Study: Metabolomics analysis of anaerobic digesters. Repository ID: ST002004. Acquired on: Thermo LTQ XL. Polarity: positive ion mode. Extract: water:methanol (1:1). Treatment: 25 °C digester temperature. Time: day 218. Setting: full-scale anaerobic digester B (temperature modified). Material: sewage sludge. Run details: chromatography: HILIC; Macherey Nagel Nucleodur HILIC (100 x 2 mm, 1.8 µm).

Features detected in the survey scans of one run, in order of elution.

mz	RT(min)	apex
273.030	8.30	1.3e4
288.253	8.30	1.2e4
553.209	8.30	1.1e4
352.064	8.30	8.7e3
489.816	8.30	8.1e3
151.096	8.30	7.8e3
286.126	8.32	1.6e4
281.189	8.32	9.3e3
249.126	8.35	1.0e4
60.057	8.35	8.2e3
192.141	8.36	7.5e4
286.107	8.36	3.9e4
166.115	8.36	1.9e4
346.234	8.36	1.0e4
81.044	8.36	8.5e3
164.120	8.38	2.1e4
164.171	8.38	2.1e4
489.314	8.38	1.4e4
79.989	8.39	3.3e5
242.087	8.39	2.3e4
164.123	8.39	1.4e4
325.073	8.40	2.6e4
685.487	8.40	1.3e4
627.432	8.40	1.0e4
516.276	8.40	8.1e3
345.169	8.42	9.3e3
146.980	8.42	7.8e3
64.015	8.43	1.8e5
231.170	8.43	1.7e5
205.097	8.43	3.3e4
585.401	8.43	1.2e4
95.060	8.43	1.0e4
165.116	8.45	1.8e4
222.151	8.45	1.2e4
145.097	8.45	9.7e3
97.076	8.45	8.8e3
79.989	8.46	3.7e5
166.116	8.46	1.1e4
105.042	8.46	7.9e3
288.117	8.48	2.0e4
60.044	8.49	3.2e5
192.141	8.49	7.3e4
158.996	8.49	2.7e4
59.060	8.49	2.4e4
286.120	8.51	4.1e4
123.090	8.51	2.7e4
286.098	8.51	1.6e4
289.113	8.51	1.5e4
346.163	8.51	1.0e4
419.277	8.51	9.5e3
166.086	8.52	2.4e5
286.105	8.52	3.3e4
511.326	8.52	1.4e4
286.130	8.52	1.2e4
146.094	8.54	2.1e4
314.280	8.54	2.1e4
593.202	8.54	1.1e4
263.178	8.54	8.3e3
172.152	8.54	7.8e3
268.098	8.60	2.4e4
104.992	8.60	8.4e3
81.988	8.61	1.8e4
229.154	8.61	1.2e4
107.055	8.61	1.0e4
60.057	8.61	9.4e3
79.989	8.63	3.8e5
64.015	8.63	2.0e5
316.223	8.63	2.5e4
302.207	8.63	2.4e4
305.087	8.63	1.6e4
109.076	8.64	1.9e4
348.289	8.64	1.1e4
370.998	8.64	1.0e4
267.172	8.64	9.5e3
143.048	8.66	2.0e4
303.031	8.66	1.6e4
270.094	8.66	7.7e3
140.001	8.67	1.1e5
126.022	8.67	6.9e4
326.066	8.67	2.4e4
223.108	8.67	9.8e3
533.340	8.67	8.6e3
104.107	8.67	7.8e3
330.042	8.69	3.8e4
146.094	8.69	2.3e4
253.118	8.69	7.9e3
310.091	8.69	7.7e3
268.097	8.70	4.3e4
288.117	8.70	2.5e4
266.157	8.70	2.1e4
286.093	8.70	8.5e3
269.097	8.70	7.7e3
332.218	8.72	1.8e4
320.058	8.72	1.2e4
158.153	8.72	1.0e4
158.996	8.73	3.4e4
289.112	8.73	1.6e4
553.208	8.73	9.1e3
555.354	8.73	8.9e3
324.061	8.73	7.8e3
325.073	8.75	3.2e4
287.121	8.78	1.0e4
347.069	8.78	9.3e3
571.220	8.78	7.7e3
59.059	8.79	1.6e4
195.043	8.79	1.0e4
151.096	8.79	9.1e3
165.109	8.81	2.1e5
217.154	8.81	3.0e4
117.113	8.81	1.6e4
318.202	8.81	1.3e4
164.112	8.82	6.7e4
286.121	8.82	3.9e4
326.067	8.82	2.2e4
153.032	8.84	3.7e4
86.096	8.84	3.0e4
306.264	8.84	1.2e4
373.244	8.84	1.1e4
286.124	8.85	1.5e4
124.095	8.85	1.4e4
164.101	8.85	1.3e4
172.152	8.85	8.1e3
325.072	8.88	3.4e4
114.091	8.88	1.4e4
129.102	8.88	7.8e3
181.028	8.90	1.5e5
164.116	8.90	3.0e4
60.055	8.90	1.3e4
81.044	8.90	8.7e3
253.118	8.90	7.7e3
64.015	8.93	2.1e5
288.117	8.93	2.8e4
348.053	8.93	1.4e4
305.087	8.93	1.2e4
286.254	8.93	9.4e3
86.096	8.96	3.5e4
286.106	8.96	3.4e4
309.098	8.96	1.4e4
163.132	8.96	8.6e3
130.159	8.97	3.0e5
222.054	8.97	8.4e3
233.149	8.99	4.5e4
88.075	9.00	1.5e5
182.031	9.00	1.1e4
204.141	9.02	3.1e4
120.966	9.02	2.9e4
359.228	9.02	8.6e3
100.112	9.02	8.5e3
241.049	9.02	8.4e3
64.015	9.03	2.7e5
114.091	9.05	1.3e4
195.043	9.05	1.3e4
164.080	9.05	1.2e4
199.001	9.05	1.1e4
193.143	9.05	9.5e3
286.094	9.05	7.7e3
199.039	9.06	2.8e4
81.988	9.06	2.6e4
288.192	9.06	1.2e4
221.095	9.06	1.2e4
77.071	9.06	7.8e3
123.091	9.08	2.8e5
140.001	9.08	2.1e5
74.096	9.08	2.0e5
182.081	9.08	4.5e4
158.012	9.08	2.6e4
104.992	9.08	1.4e4
164.121	9.08	9.5e3
184.045	9.08	9.5e3
105.042	9.08	8.8e3
64.015	9.11	2.6e5
254.157	9.11	1.3e4
60.349	9.11	8.9e3
324.060	9.11	8.4e3
297.991	9.12	1.7e4
204.016	9.12	1.1e4
59.073	9.12	8.7e3
172.152	9.12	8.6e3
158.985	9.12	8.6e3
150.058	9.14	3.4e4
164.080	9.15	1.0e4
98.975	9.15	1.0e4
64.015	9.17	2.6e5
192.141	9.17	1.2e5
286.120	9.17	8.3e4
164.107	9.17	7.3e4
256.939	9.17	3.8e4
180.978	9.17	2.7e4
79.990	9.17	1.9e4
324.062	9.17	1.4e4
196.918	9.17	1.0e4
354.941	9.17	7.7e3
196.952	9.18	6.3e4
59.047	9.18	1.0e4
164.140	9.18	9.7e3
346.163	9.20	1.8e4
112.895	9.20	1.6e4
335.109	9.20	1.2e4
60.057	9.20	1.1e4
479.276	9.20	9.4e3
